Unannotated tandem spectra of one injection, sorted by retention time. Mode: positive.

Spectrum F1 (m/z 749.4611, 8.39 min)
Peak m/z | RelativeIntensity
115.111 | 29
231.195 | 46
283.116 | 25
309.276 | 39
629.458 | 100
630.462 | 53
649.477 | 40
669.523 | 23
747.552 | 41
747.661 | 57

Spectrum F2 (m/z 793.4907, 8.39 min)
Peak m/z | RelativeIntensity
283.118 | 26
309.275 | 18
341.265 | 18
365.134 | 20
673.486 | 100
674.490 | 42
691.495 | 35
692.496 | 30
693.503 | 25
791.573 | 29

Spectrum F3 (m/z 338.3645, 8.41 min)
Peak m/z | RelativeIntensity
100.078 | 23
109.101 | 25
111.121 | 22
123.115 | 26
128.108 | 29
156.141 | 26
282.277 | 22
303.302 | 58
321.313 | 100
322.319 | 38

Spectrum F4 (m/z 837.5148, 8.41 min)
Peak m/z | RelativeIntensity
141.117 | 23
152.126 | 22
253.134 | 25
310.277 | 24
465.791 | 25
717.510 | 100
718.514 | 42
719.523 | 26
735.527 | 24
737.531 | 31

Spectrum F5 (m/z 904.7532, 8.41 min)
Peak m/z | RelativeIntensity
133.089 | 59
153.163 | 47
215.176 | 47
233.112 | 47
887.663 | 90
888.668 | 100
901.541 | 53
901.592 | 59
901.667 | 71
902.655 | 61

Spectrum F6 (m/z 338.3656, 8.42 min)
Peak m/z | RelativeIntensity
111.117 | 28
125.138 | 17
135.120 | 19
156.137 | 20
177.163 | 17
212.198 | 15
282.277 | 19
303.305 | 27
321.315 | 100
322.314 | 17

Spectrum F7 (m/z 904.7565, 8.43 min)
Peak m/z | RelativeIntensity
129.987 | 61
133.081 | 98
143.103 | 61
155.180 | 68
429.385 | 59
470.321 | 63
887.652 | 100
901.687 | 100
901.742 | 71
902.687 | 61

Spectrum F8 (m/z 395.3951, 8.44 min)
Peak m/z | RelativeIntensity
105.071 | 34
117.070 | 46
131.086 | 35
133.102 | 66
145.101 | 100
147.115 | 58
159.117 | 100
173.135 | 41
241.196 | 37
255.211 | 62

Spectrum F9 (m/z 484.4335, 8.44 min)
Peak m/z | RelativeIntensity
100.048 | 7
113.056 | 6
133.100 | 16
141.114 | 7
147.115 | 16
165.126 | 10
193.123 | 27
211.133 | 100
212.136 | 13
379.265 | 7

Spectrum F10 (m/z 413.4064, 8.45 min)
Peak m/z | RelativeIntensity
109.100 | 19
131.086 | 40
133.101 | 21
159.116 | 20
171.117 | 20
273.224 | 22
395.367 | 100
396.370 | 44
397.370 | 23
411.361 | 21

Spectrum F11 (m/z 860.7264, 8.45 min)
Peak m/z | RelativeIntensity
123.117 | 71
177.113 | 74
184.083 | 71
261.220 | 71
427.361 | 71
519.363 | 100
819.360 | 81
832.611 | 77
844.649 | 100
858.677 | 81

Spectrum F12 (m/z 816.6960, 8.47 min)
Peak m/z | RelativeIntensity
117.091 | 42
133.087 | 64
227.204 | 58
283.273 | 42
365.135 | 60
477.358 | 69
799.616 | 43
800.620 | 100
801.609 | 40
813.605 | 48

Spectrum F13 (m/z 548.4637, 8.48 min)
Peak m/z | RelativeIntensity
115.111 | 26
173.154 | 23
231.193 | 19
295.224 | 12
298.736 | 15
539.910 | 100
540.415 | 38
540.916 | 21
542.390 | 34
542.892 | 22

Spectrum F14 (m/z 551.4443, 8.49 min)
Peak m/z | RelativeIntensity
173.155 | 56
298.737 | 31
539.913 | 70
540.415 | 55
540.916 | 48
542.388 | 61
542.895 | 30
548.430 | 91
548.929 | 100
549.427 | 45

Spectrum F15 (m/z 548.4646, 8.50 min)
Peak m/z | RelativeIntensity
115.112 | 19
117.090 | 13
173.153 | 37
269.721 | 18
295.227 | 13
298.737 | 13
539.913 | 100
540.414 | 49
540.915 | 31
542.390 | 38

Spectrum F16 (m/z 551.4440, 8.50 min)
Peak m/z | RelativeIntensity
173.154 | 50
174.156 | 29
539.912 | 58
540.413 | 90
540.914 | 51
542.387 | 56
542.892 | 46
548.421 | 66
548.927 | 100
549.426 | 52

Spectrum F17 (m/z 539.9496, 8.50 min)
Peak m/z | RelativeIntensity
115.110 | 36
117.093 | 25
173.154 | 100
214.156 | 59
231.192 | 56
243.175 | 54
261.208 | 33
269.718 | 28
298.736 | 39
538.435 | 32

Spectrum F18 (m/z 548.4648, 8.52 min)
Peak m/z | RelativeIntensity
115.111 | 18
117.090 | 19
173.154 | 41
269.720 | 22
327.765 | 19
539.913 | 100
540.415 | 68
540.919 | 25
542.389 | 36
542.894 | 21

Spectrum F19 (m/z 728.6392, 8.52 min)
Peak m/z | RelativeIntensity
125.095 | 26
186.123 | 34
215.150 | 33
222.146 | 27
337.105 | 100
383.201 | 27
459.285 | 27
711.558 | 49
712.561 | 35
726.605 | 57

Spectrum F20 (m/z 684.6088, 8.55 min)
Peak m/z | RelativeIntensity
133.083 | 32
177.112 | 33
227.127 | 33
338.116 | 34
366.143 | 36
401.220 | 34
407.385 | 39
667.535 | 100
668.537 | 71
682.495 | 35

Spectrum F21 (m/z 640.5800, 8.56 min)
Peak m/z | RelativeIntensity
133.084 | 31
177.113 | 42
342.346 | 21
354.215 | 38
371.225 | 26
385.360 | 21
535.451 | 26
623.511 | 100
624.509 | 31
625.513 | 19

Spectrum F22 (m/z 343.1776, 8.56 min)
Peak m/z | RelativeIntensity
105.033 | 52
106.037 | 7
121.026 | 9
139.076 | 8
163.075 | 100
164.080 | 12
165.081 | 8
204.114 | 7
240.230 | 6
297.101 | 7

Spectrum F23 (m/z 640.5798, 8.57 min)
Peak m/z | RelativeIntensity
177.113 | 9
221.139 | 12
341.339 | 16
371.230 | 16
385.359 | 11
386.376 | 9
423.356 | 9
623.512 | 100
624.507 | 51
625.514 | 10

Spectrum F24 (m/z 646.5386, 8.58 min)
Peak m/z | RelativeIntensity
109.102 | 46
156.996 | 41
223.137 | 48
243.939 | 46
272.197 | 50
314.303 | 46
328.200 | 55
337.108 | 100
485.362 | 43
643.456 | 63

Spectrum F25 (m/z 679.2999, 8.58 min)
Peak m/z | RelativeIntensity
283.261 | 6
337.106 | 53
338.110 | 24
339.109 | 5
365.135 | 100
366.140 | 13
367.141 | 5
676.603 | 11
677.473 | 5
677.613 | 7

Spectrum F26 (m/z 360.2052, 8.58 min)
Peak m/z | RelativeIntensity
79.103 | 3
105.033 | 35
106.035 | 2
163.075 | 100
164.080 | 12
221.122 | 3
269.243 | 2
322.252 | 2
331.218 | 2
358.272 | 3

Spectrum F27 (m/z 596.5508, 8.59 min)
Peak m/z | RelativeIntensity
125.134 | 6
133.087 | 8
177.111 | 12
221.136 | 12
327.202 | 17
341.343 | 16
385.368 | 8
579.483 | 100
580.483 | 32
581.485 | 12

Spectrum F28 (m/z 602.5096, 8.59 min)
Peak m/z | RelativeIntensity
111.086 | 39
112.085 | 39
255.230 | 40
296.687 | 40
322.252 | 40
365.136 | 100
406.336 | 44
415.403 | 42
583.486 | 70
599.515 | 53

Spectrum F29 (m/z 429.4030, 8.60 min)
Peak m/z | RelativeIntensity
110.105 | 49
141.117 | 53
190.902 | 49
202.167 | 45
257.188 | 51
257.222 | 47
286.112 | 45
393.345 | 55
411.359 | 93
427.293 | 100

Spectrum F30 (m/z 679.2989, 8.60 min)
Peak m/z | RelativeIntensity
227.207 | 4
233.179 | 4
283.269 | 4
337.103 | 47
338.105 | 11
365.135 | 100
366.142 | 23
398.376 | 4
676.614 | 8
677.605 | 7

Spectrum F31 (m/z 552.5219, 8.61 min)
Peak m/z | RelativeIntensity
89.058 | 7
133.086 | 17
177.111 | 12
221.136 | 7
283.176 | 19
341.343 | 12
535.456 | 100
536.461 | 39
537.458 | 20
550.643 | 6

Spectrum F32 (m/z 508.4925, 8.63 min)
Peak m/z | RelativeIntensity
133.086 | 14
177.109 | 7
178.111 | 5
239.148 | 24
341.342 | 5
466.354 | 6
474.305 | 4
491.429 | 100
492.435 | 44
493.439 | 15

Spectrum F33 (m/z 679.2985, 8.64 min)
Peak m/z | RelativeIntensity
283.267 | 8
337.104 | 47
338.107 | 13
365.136 | 100
366.139 | 27
367.142 | 4
676.602 | 4
677.395 | 4
677.465 | 5
677.613 | 4

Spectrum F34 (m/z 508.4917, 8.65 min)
Peak m/z | RelativeIntensity
127.149 | 6
133.085 | 10
177.110 | 13
209.118 | 6
239.148 | 15
337.106 | 5
341.335 | 8
342.347 | 6
491.430 | 100
492.432 | 26

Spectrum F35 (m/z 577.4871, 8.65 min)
Peak m/z | RelativeIntensity
115.112 | 79
173.154 | 83
227.200 | 36
337.106 | 38
568.936 | 100
569.441 | 92
569.937 | 78
571.417 | 37
571.923 | 46
575.427 | 38

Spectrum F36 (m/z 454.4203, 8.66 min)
Peak m/z | RelativeIntensity
95.085 | 17
97.099 | 10
126.129 | 10
132.047 | 9
179.105 | 15
196.132 | 15
263.239 | 10
436.380 | 100
437.382 | 45
438.390 | 10

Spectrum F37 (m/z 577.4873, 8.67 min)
Peak m/z | RelativeIntensity
115.112 | 21
173.153 | 34
269.720 | 17
298.736 | 16
327.756 | 16
568.934 | 100
569.433 | 74
569.933 | 21
571.409 | 37
571.913 | 22

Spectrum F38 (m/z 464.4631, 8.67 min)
Peak m/z | RelativeIntensity
133.086 | 22
153.072 | 9
177.114 | 16
195.120 | 32
196.128 | 10
255.266 | 17
271.260 | 8
447.404 | 100
448.404 | 36
449.404 | 19

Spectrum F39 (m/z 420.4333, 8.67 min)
Peak m/z | RelativeIntensity
109.104 | 10
133.085 | 46
151.096 | 100
155.177 | 10
163.118 | 11
175.147 | 14
197.223 | 22
217.158 | 15
403.377 | 91
404.382 | 28

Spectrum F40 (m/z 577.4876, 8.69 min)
Peak m/z | RelativeIntensity
115.111 | 26
117.089 | 27
173.154 | 49
231.195 | 20
269.717 | 18
568.936 | 100
569.435 | 69
569.935 | 30
571.409 | 50
571.915 | 25

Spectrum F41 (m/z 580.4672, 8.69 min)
Peak m/z | RelativeIntensity
115.112 | 16
173.154 | 25
568.932 | 48
569.433 | 36
571.413 | 33
571.915 | 16
577.445 | 86
577.950 | 100
578.449 | 36
578.950 | 20

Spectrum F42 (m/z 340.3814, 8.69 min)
Peak m/z | RelativeIntensity
105.033 | 28
120.089 | 6
163.076 | 100
194.052 | 6
263.116 | 6
322.795 | 6
338.105 | 56

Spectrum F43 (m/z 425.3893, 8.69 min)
Peak m/z | RelativeIntensity
108.084 | 84
111.115 | 76
163.141 | 92
165.989 | 76
179.180 | 88
204.185 | 80
217.197 | 100
323.152 | 84
366.150 | 80
377.324 | 80

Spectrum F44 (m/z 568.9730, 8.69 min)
Peak m/z | RelativeIntensity
115.112 | 63
173.154 | 100
175.133 | 35
231.194 | 36
269.716 | 66
272.195 | 36
289.232 | 45
298.740 | 48
327.764 | 55
359.760 | 32

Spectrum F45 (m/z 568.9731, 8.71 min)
Peak m/z | RelativeIntensity
115.111 | 57
117.091 | 35
173.154 | 100
175.134 | 28
214.154 | 29
233.174 | 35
243.176 | 29
269.719 | 72
298.740 | 64
299.239 | 31

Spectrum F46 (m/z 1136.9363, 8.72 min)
Peak m/z | RelativeIntensity
143.081 | 54
173.152 | 86
249.212 | 70
331.023 | 57
369.796 | 57
450.122 | 59
463.353 | 59
493.362 | 57
940.290 | 62
1119.803 | 100

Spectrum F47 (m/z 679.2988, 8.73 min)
Peak m/z | RelativeIntensity
92.956 | 3
283.261 | 9
284.269 | 9
337.105 | 45
338.109 | 9
365.136 | 100
366.138 | 32
367.144 | 5
676.599 | 4
677.613 | 3

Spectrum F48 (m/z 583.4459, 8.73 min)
Peak m/z | RelativeIntensity
173.152 | 17
185.134 | 9
244.178 | 9
293.210 | 9
571.912 | 21
572.415 | 12
579.921 | 55
580.426 | 100
580.925 | 65
581.429 | 14

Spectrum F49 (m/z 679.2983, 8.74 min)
Peak m/z | RelativeIntensity
269.720 | 5
283.266 | 24
284.264 | 8
337.103 | 59
338.105 | 7
365.136 | 100
366.140 | 20
367.139 | 5
676.606 | 5
677.618 | 7

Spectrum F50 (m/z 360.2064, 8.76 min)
Peak m/z | RelativeIntensity
105.034 | 34
106.037 | 3
123.043 | 3
163.076 | 100
164.079 | 17
165.082 | 3

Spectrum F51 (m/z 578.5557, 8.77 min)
Peak m/z | RelativeIntensity
115.111 | 44
173.153 | 100
175.132 | 39
214.154 | 52
231.197 | 46
233.173 | 61
243.180 | 32
289.238 | 28
560.505 | 65
561.507 | 30

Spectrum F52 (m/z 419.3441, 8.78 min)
Peak m/z | RelativeIntensity
127.148 | 35
149.022 | 100
167.034 | 31
171.137 | 15
173.135 | 16
191.176 | 16
217.158 | 59
377.325 | 16
417.355 | 17
417.403 | 15

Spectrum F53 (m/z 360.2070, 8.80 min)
Peak m/z | RelativeIntensity
105.034 | 40
106.036 | 3
163.076 | 100
164.078 | 14

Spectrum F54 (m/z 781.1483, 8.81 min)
Peak m/z | RelativeIntensity
115.113 | 4
117.093 | 5
173.154 | 5
175.131 | 6
233.174 | 7
243.099 | 5
309.280 | 5
365.136 | 100
366.140 | 18
779.578 | 4

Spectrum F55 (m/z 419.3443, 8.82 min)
Peak m/z | RelativeIntensity
121.029 | 7
127.149 | 16
149.023 | 100
150.027 | 22
158.965 | 7
167.036 | 15
171.139 | 10
237.222 | 8
293.180 | 9
294.180 | 10

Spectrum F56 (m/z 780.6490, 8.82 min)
Peak m/z | RelativeIntensity
117.093 | 4
173.153 | 7
174.154 | 4
231.193 | 4
283.261 | 5
337.104 | 5
365.135 | 100
366.139 | 19
773.576 | 4
778.669 | 5

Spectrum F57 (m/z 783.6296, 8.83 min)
Peak m/z | RelativeIntensity
173.153 | 8
233.175 | 3
365.137 | 100
366.138 | 23
367.139 | 4
441.300 | 3
780.590 | 22
781.095 | 27
781.597 | 12
782.093 | 5

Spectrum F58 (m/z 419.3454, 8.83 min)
Peak m/z | RelativeIntensity
127.150 | 41
149.022 | 100
167.031 | 32
195.123 | 10
245.142 | 9
275.163 | 30
293.173 | 21
337.106 | 19
365.127 | 10
417.321 | 12

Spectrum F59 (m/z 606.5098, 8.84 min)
Peak m/z | RelativeIntensity
173.151 | 39
337.107 | 36
365.134 | 43
386.809 | 30
429.282 | 41
447.299 | 35
597.956 | 100
598.443 | 97
604.381 | 40
604.440 | 38

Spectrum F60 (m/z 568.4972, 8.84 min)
Peak m/z | RelativeIntensity
125.099 | 17
153.091 | 18
173.151 | 13
183.102 | 12
213.111 | 19
277.180 | 44
278.183 | 19
295.192 | 100
296.196 | 33
535.420 | 14

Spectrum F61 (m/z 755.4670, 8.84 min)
Peak m/z | RelativeIntensity
279.189 | 9
295.150 | 9
337.105 | 100
338.110 | 36
365.138 | 8
366.137 | 9
442.289 | 8
504.299 | 9
657.037 | 9
753.635 | 10

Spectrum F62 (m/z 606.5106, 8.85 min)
Peak m/z | RelativeIntensity
115.111 | 31
117.091 | 19
173.154 | 73
231.193 | 21
233.172 | 20
298.735 | 20
597.956 | 100
598.454 | 78
598.961 | 28
600.934 | 19

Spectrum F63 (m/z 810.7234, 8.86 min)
Peak m/z | RelativeIntensity
145.122 | 100
217.179 | 16
289.235 | 31
290.239 | 11
361.298 | 11
362.298 | 13
505.409 | 23
577.468 | 15
793.640 | 27
794.646 | 17

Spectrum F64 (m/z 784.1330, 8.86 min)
Peak m/z | RelativeIntensity
115.112 | 4
173.155 | 5
337.099 | 3
365.136 | 100
366.138 | 25
780.591 | 15
781.093 | 19
781.593 | 11
782.097 | 5
782.584 | 4

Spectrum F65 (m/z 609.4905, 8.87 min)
Peak m/z | RelativeIntensity
173.152 | 23
423.361 | 52
424.366 | 23
597.952 | 24
598.455 | 43
598.959 | 17
600.429 | 17
606.469 | 63
606.971 | 100
607.471 | 56

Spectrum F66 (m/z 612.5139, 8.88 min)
Peak m/z | RelativeIntensity
115.113 | 24
173.154 | 42
185.136 | 27
214.154 | 17
272.198 | 40
277.219 | 17
423.361 | 100
424.361 | 56
608.947 | 23
609.446 | 22

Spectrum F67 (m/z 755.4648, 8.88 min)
Peak m/z | RelativeIntensity
129.089 | 8
132.987 | 8
205.095 | 9
215.138 | 9
296.238 | 9
337.105 | 100
338.108 | 28
365.141 | 15
393.328 | 9
397.388 | 9

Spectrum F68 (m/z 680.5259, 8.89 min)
Peak m/z | RelativeIntensity
327.078 | 27
337.105 | 66
338.110 | 30
365.136 | 100
366.140 | 36
383.142 | 27
439.207 | 41
495.267 | 18
663.451 | 63
664.459 | 21

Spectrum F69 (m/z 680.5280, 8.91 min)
Peak m/z | RelativeIntensity
327.079 | 20
337.104 | 37
338.108 | 11
365.135 | 100
366.139 | 27
383.142 | 28
439.203 | 26
663.453 | 66
664.456 | 39
665.461 | 10

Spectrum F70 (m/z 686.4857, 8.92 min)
Peak m/z | RelativeIntensity
123.084 | 68
141.112 | 100
153.087 | 65
201.156 | 65
214.159 | 65
215.163 | 73
376.841 | 70
379.002 | 65
529.841 | 65
683.552 | 89

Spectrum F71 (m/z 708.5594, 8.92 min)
Peak m/z | RelativeIntensity
327.080 | 3
365.136 | 100
366.139 | 28
367.140 | 8
383.142 | 9
439.202 | 7
440.209 | 6
495.264 | 7
663.454 | 18
664.462 | 5

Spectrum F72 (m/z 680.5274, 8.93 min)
Peak m/z | RelativeIntensity
327.078 | 24
337.105 | 66
365.136 | 93
366.139 | 24
383.140 | 31
439.204 | 30
495.266 | 23
663.453 | 100
664.456 | 50
665.457 | 14

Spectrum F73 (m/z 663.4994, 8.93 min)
Peak m/z | RelativeIntensity
183.100 | 15
251.050 | 15
327.078 | 100
328.079 | 22
383.141 | 40
384.142 | 14
439.207 | 36
607.393 | 22
608.403 | 22
661.469 | 24

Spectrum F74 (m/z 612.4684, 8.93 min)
Peak m/z | RelativeIntensity
173.153 | 10
214.155 | 11
243.174 | 7
600.935 | 14
601.435 | 7
608.948 | 91
609.447 | 100
609.949 | 66
610.449 | 29
610.941 | 10

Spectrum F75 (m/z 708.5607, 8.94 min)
Peak m/z | RelativeIntensity
251.047 | 5
327.077 | 8
365.136 | 100
366.139 | 29
367.142 | 6
383.141 | 16
439.203 | 15
496.258 | 5
663.453 | 24
664.454 | 8

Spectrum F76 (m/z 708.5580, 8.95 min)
Peak m/z | RelativeIntensity
327.080 | 4
365.137 | 100
366.141 | 24
367.136 | 6
383.140 | 4
384.156 | 5
439.201 | 13
495.270 | 13
663.455 | 19
664.464 | 11

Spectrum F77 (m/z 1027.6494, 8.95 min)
Peak m/z | RelativeIntensity
110.947 | 3
285.225 | 3
365.136 | 100
366.137 | 41
367.138 | 5
585.845 | 3
664.464 | 8
685.441 | 10
686.438 | 9
742.549 | 3

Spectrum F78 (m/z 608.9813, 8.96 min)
Peak m/z | RelativeIntensity
115.112 | 11
117.092 | 9
173.153 | 23
597.953 | 25
598.453 | 21
598.960 | 9
600.433 | 10
606.469 | 100
606.969 | 75
607.471 | 31

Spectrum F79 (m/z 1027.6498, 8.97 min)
Peak m/z | RelativeIntensity
293.231 | 4
365.135 | 100
366.141 | 23
367.140 | 13
496.276 | 4
664.451 | 6
665.452 | 4
685.436 | 8
685.856 | 3
686.442 | 7

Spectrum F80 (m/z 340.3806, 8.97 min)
Peak m/z | RelativeIntensity
105.035 | 26
151.079 | 9
151.115 | 6
163.076 | 100
164.079 | 6
223.138 | 6
240.196 | 9
243.200 | 8
257.270 | 7
338.108 | 59

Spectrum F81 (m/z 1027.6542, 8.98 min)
Peak m/z | RelativeIntensity
163.075 | 3
365.136 | 100
366.138 | 25
367.139 | 6
439.207 | 3
495.266 | 4
664.455 | 3
665.456 | 3
685.433 | 11
686.437 | 4

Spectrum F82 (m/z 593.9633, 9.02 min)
Peak m/z | RelativeIntensity
115.079 | 24
170.110 | 40
188.127 | 38
251.129 | 25
323.291 | 35
337.108 | 50
590.500 | 25
591.444 | 68
591.942 | 100
592.449 | 57

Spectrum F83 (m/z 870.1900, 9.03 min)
Peak m/z | RelativeIntensity
115.111 | 10
116.121 | 12
155.180 | 11
173.153 | 16
231.193 | 14
255.236 | 19
866.632 | 11
867.652 | 67
868.158 | 100
868.667 | 31

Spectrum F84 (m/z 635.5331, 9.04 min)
Peak m/z | RelativeIntensity
115.110 | 28
283.261 | 32
626.974 | 100
627.477 | 39
627.971 | 29
629.469 | 32
632.578 | 28
633.458 | 32
633.539 | 36
633.586 | 42

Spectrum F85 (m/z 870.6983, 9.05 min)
Peak m/z | RelativeIntensity
115.114 | 12
117.092 | 13
173.154 | 25
193.120 | 12
231.200 | 17
859.123 | 16
867.659 | 87
868.158 | 100
868.664 | 62
869.162 | 15

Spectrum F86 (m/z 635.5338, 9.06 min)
Peak m/z | RelativeIntensity
115.111 | 33
117.090 | 47
173.156 | 64
175.134 | 35
283.265 | 32
626.980 | 100
627.476 | 88
627.976 | 62
633.508 | 33
633.582 | 30

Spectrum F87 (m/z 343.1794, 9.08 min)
Peak m/z | RelativeIntensity
99.979 | 6
105.034 | 34
122.974 | 5
163.076 | 100
164.080 | 18
165.086 | 6
227.163 | 5
311.213 | 5
327.225 | 6
340.390 | 7

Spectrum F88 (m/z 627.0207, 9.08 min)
Peak m/z | RelativeIntensity
115.113 | 41
117.091 | 68
173.153 | 96
174.155 | 44
175.133 | 65
231.194 | 84
233.173 | 75
269.717 | 49
423.360 | 100
444.349 | 42

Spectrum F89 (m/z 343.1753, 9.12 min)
Peak m/z | RelativeIntensity
105.033 | 53
123.943 | 6
133.084 | 6
135.047 | 6
135.080 | 5
141.112 | 7
163.075 | 100
164.080 | 14
257.104 | 5
340.386 | 5

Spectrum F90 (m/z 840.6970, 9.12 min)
Peak m/z | RelativeIntensity
173.157 | 13
227.201 | 100
228.206 | 19
255.227 | 11
350.251 | 9
365.131 | 15
554.341 | 11
641.450 | 10
823.600 | 14
837.664 | 10

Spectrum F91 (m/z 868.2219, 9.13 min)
Peak m/z | RelativeIntensity
115.114 | 76
117.090 | 83
118.099 | 46
173.155 | 100
174.154 | 70
221.161 | 61
297.283 | 44
365.135 | 65
505.345 | 44
866.609 | 56

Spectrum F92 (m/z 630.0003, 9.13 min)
Peak m/z | RelativeIntensity
115.112 | 54
173.153 | 86
231.197 | 41
243.176 | 42
272.193 | 37
283.262 | 61
289.234 | 39
626.978 | 64
627.477 | 100
627.976 | 62

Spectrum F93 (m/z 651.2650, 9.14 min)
Peak m/z | RelativeIntensity
232.184 | 7
264.269 | 7
337.103 | 100
338.105 | 31
365.133 | 9
647.471 | 7
648.428 | 14
648.943 | 13
649.491 | 7
649.554 | 8

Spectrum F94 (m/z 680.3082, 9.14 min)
Peak m/z | RelativeIntensity
284.262 | 4
327.086 | 3
337.105 | 46
338.109 | 11
339.106 | 3
365.135 | 100
366.141 | 19
640.450 | 3
664.450 | 5
676.586 | 4

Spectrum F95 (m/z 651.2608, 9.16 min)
Peak m/z | RelativeIntensity
211.097 | 4
322.191 | 4
337.104 | 100
338.109 | 16
339.108 | 7
642.795 | 6
648.426 | 9
648.550 | 5
648.938 | 10
649.504 | 8

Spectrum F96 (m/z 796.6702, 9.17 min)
Peak m/z | RelativeIntensity
115.115 | 9
137.135 | 8
227.201 | 100
228.206 | 16
255.229 | 9
322.195 | 10
337.101 | 9
357.279 | 8
365.132 | 11
412.357 | 11

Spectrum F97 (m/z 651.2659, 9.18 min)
Peak m/z | RelativeIntensity
175.134 | 6
307.150 | 6
323.296 | 9
337.104 | 100
338.107 | 25
339.104 | 7
371.236 | 6
631.521 | 6
648.440 | 8
649.492 | 6

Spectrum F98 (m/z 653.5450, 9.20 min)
Peak m/z | RelativeIntensity
115.113 | 7
117.093 | 9
125.062 | 7
299.254 | 6
337.104 | 100
338.109 | 28
339.115 | 11
351.221 | 6
361.234 | 11
371.240 | 9

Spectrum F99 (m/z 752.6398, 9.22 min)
Peak m/z | RelativeIntensity
185.137 | 6
199.137 | 5
199.173 | 14
227.202 | 100
228.207 | 11
283.259 | 6
337.103 | 12
365.132 | 13
478.819 | 5
748.509 | 8

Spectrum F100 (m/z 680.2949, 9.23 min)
Peak m/z | RelativeIntensity
283.260 | 7
284.269 | 3
337.105 | 31
338.109 | 9
365.136 | 100
366.141 | 20
664.452 | 3
677.488 | 3
677.547 | 3
677.614 | 5

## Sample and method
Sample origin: Homo sapiens
MS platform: maXis
Sample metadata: material: skin swab
Study: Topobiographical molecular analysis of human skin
